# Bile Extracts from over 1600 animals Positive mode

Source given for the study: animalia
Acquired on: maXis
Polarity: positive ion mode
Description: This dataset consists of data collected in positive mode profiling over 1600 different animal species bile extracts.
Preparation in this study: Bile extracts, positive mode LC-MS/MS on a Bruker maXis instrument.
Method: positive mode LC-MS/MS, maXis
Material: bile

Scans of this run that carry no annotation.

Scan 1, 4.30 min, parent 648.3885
104.1082:33 184.0737:100 185.0744:8 258.1109:7 336.1195:3 338.1395:2 412.2841:3 554.2388:3 612.3448:3 618.1951:3 630.3096:3 630.3849:17 631.3695:5 648.3849:97

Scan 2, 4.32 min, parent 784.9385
337.2502:17 413.2629:9 462.2678:92 463.2705:29 464.2686:12 480.2741:34 481.2827:9 482.2766:8 498.2896:11 502.2552:14 520.2662:23 538.2810:100 539.2791:23 540.2800:13

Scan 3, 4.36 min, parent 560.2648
244.0131:4 320.0865:5 321.0933:6 336.0626:5 336.1261:35 337.1268:5 337.2490:9 338.2648:5 462.2718:4 499.2667:4 524.2493:5 557.2272:3 558.2417:4 560.2637:100

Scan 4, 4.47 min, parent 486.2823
255.2127:16 320.0861:4 321.0970:5 336.1205:6 337.1193:6 353.2562:5 411.2561:9 412.2368:5 450.1916:5 450.2492:14 451.2776:4 468.2709:30 469.2704:10 486.2804:100

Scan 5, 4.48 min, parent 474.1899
171.1160:3 176.0709:5 189.0935:7 255.0901:4 256.0960:24 257.0976:4 320.0918:6 321.0986:6 336.1222:100 337.1225:18 430.1992:3 444.1794:15 445.1808:5 474.1873:29

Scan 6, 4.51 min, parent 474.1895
176.0696:12 189.0876:11 255.0894:7 256.0917:18 292.0988:6 320.0831:6 321.0961:16 336.1223:100 337.1223:26 338.1327:5 428.1644:5 444.1823:20 472.1715:5 474.1905:22

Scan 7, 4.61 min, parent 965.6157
319.2397:4 337.2508:20 338.2538:5 412.2830:100 413.2857:28 414.2907:5 430.2934:66 431.2968:19 448.3040:23 449.3074:7 464.2813:17 465.2844:5 466.3141:25 467.3176:7

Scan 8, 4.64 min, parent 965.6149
337.2508:19 338.2551:5 412.2827:100 413.2860:29 430.2930:67 431.2968:20 448.3040:25 449.3072:7 464.2811:44 465.2860:13 466.3130:26 467.3186:7 482.2928:9 500.3028:6

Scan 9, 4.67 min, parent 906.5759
339.2658:5 464.2817:100 465.2849:31 466.2824:9 482.2921:14 483.2961:4 500.3033:11 501.3069:3

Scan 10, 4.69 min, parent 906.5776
339.2671:6 354.2769:2 372.2901:2 464.2808:100 465.2855:29 466.2846:8 482.2922:15 483.2972:4 500.3033:12 501.3058:3

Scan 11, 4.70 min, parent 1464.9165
430.2911:10 448.3024:15 464.2827:15 466.3160:70 467.3174:16 482.2950:12 500.3033:60 501.3039:19 965.6160:100 966.6227:61 967.6182:26 999.6032:26 1000.6094:19 1001.6066:9

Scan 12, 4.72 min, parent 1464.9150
412.2844:13 430.2929:24 448.3055:28 464.2819:29 466.3146:100 467.3185:24 482.2909:23 500.3029:80 501.3063:24 965.6138:68 966.6216:41 967.6203:16 999.5986:19 1000.6111:12

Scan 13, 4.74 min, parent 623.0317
289.9415:6 331.9530:12 351.9583:9 393.9697:23 413.9759:14 415.9715:12 455.9872:21 457.9827:7 475.9929:24 477.9888:40 540.0062:100 541.0107:12 558.0154:33 623.0319:94

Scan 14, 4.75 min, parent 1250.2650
464.2826:43 465.2860:12 466.3069:10 482.2947:39 483.2966:10 500.3052:100 501.3046:27 502.3070:12 522.2859:7 999.6045:36 1000.6091:25 1001.5972:10 1002.6061:4 1021.5999:4

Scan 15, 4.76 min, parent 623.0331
289.9431:8 331.9528:13 351.9573:7 393.9714:24 413.9734:15 415.9721:15 455.9887:19 457.9849:7 475.9936:21 477.9897:38 540.0054:100 541.0084:12 558.0164:35 623.0321:97

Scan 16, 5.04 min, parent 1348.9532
414.2981:61 415.3018:17 416.3066:3 432.3088:100 433.3121:29 434.3147:5 450.3186:75 451.3220:23 452.3284:3 472.3011:2 899.6364:20 900.6385:12 901.6463:4

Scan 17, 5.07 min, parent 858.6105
321.2510:3 339.2697:7 340.2661:3 355.2601:3 412.2800:6 413.2965:3 414.2984:100 415.3022:29 416.3030:5 430.2902:8 431.2914:3 432.3087:23 433.3139:7 450.3213:6

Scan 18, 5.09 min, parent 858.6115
321.2578:2 339.2679:8 340.2708:2 414.2979:100 415.3026:29 416.3054:5 432.3088:19 433.3114:5 450.3181:12 451.3236:3 472.3000:4

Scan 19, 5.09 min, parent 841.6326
321.2590:4 339.2662:12 391.2311:2 414.2988:100 415.3034:33 416.2963:4 432.3063:13 433.3044:7 450.3170:8 451.3206:3 472.3026:4

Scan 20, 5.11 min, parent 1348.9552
414.2986:31 415.3018:9 432.3091:31 433.3129:9 450.3196:100 451.3233:30 452.3268:5 899.6371:21 900.6394:12 901.6427:4

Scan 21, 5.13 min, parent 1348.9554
414.2986:31 415.3023:9 432.3093:31 433.3134:9 450.3196:100 451.3232:29 452.3268:4 899.6367:14 900.6407:9 901.6440:3

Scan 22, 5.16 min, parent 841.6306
321.2544:4 339.2671:15 340.2665:3 356.2927:41 357.2946:11 374.3032:7 392.3142:6 414.2982:100 415.3022:29 416.3070:4 432.3084:19 433.3106:4 450.3197:10 451.3228:3

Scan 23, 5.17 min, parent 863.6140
414.2966:18 415.2995:6 432.3114:2 472.3014:100 473.3048:29 474.3096:6

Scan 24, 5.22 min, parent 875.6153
355.2621:5 412.2820:4 413.3024:7 414.2950:17 415.3105:5 428.2823:15 429.2873:4 431.3074:6 432.3079:8 450.3075:4 472.3033:11 484.3033:100 485.3045:26 486.3147:9

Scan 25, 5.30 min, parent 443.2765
135.1160:1 136.0646:2 147.1172:2 159.1240:2 185.1283:1 189.1257:2 199.1488:1 209.1375:2 227.1411:2 227.1820:1 337.2433:2 339.2611:1 401.2709:2 443.2763:100

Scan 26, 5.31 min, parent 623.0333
331.9532:12 351.9586:9 393.9701:21 413.9716:11 415.9689:16 455.9890:15 457.9763:7 475.9933:24 477.9883:38 478.9858:7 540.0060:100 541.0034:11 558.0189:31 623.0323:87

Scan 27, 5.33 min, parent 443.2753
119.0897:2 131.0813:2 147.1190:2 187.1381:2 199.1491:3 213.1621:4 227.1788:2 335.2285:2 337.2550:2 426.2942:2 428.3148:2 441.2210:2 441.3304:2 443.2736:100

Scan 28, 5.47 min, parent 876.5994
215.1801:3 339.2688:3 412.2778:2 413.2388:2 413.2893:3 415.2348:3 428.3143:13 429.3154:6 430.3172:3 446.3286:3 464.3351:3 486.3182:100 487.3237:26 488.3250:5

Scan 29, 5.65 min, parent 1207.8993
337.2516:3 357.2765:19 358.2802:5 369.2768:46 370.2805:13 375.2861:4 387.2875:100 388.2910:27 389.2958:4 405.2974:19 406.3016:6 423.3098:8 815.6036:9 816.6078:5

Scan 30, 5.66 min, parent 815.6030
213.1636:2 227.1433:3 259.1692:3 319.2401:4 337.2505:10 338.2550:3 357.2773:4 369.2762:100 370.2796:28 371.2840:4 387.2868:46 388.2906:13
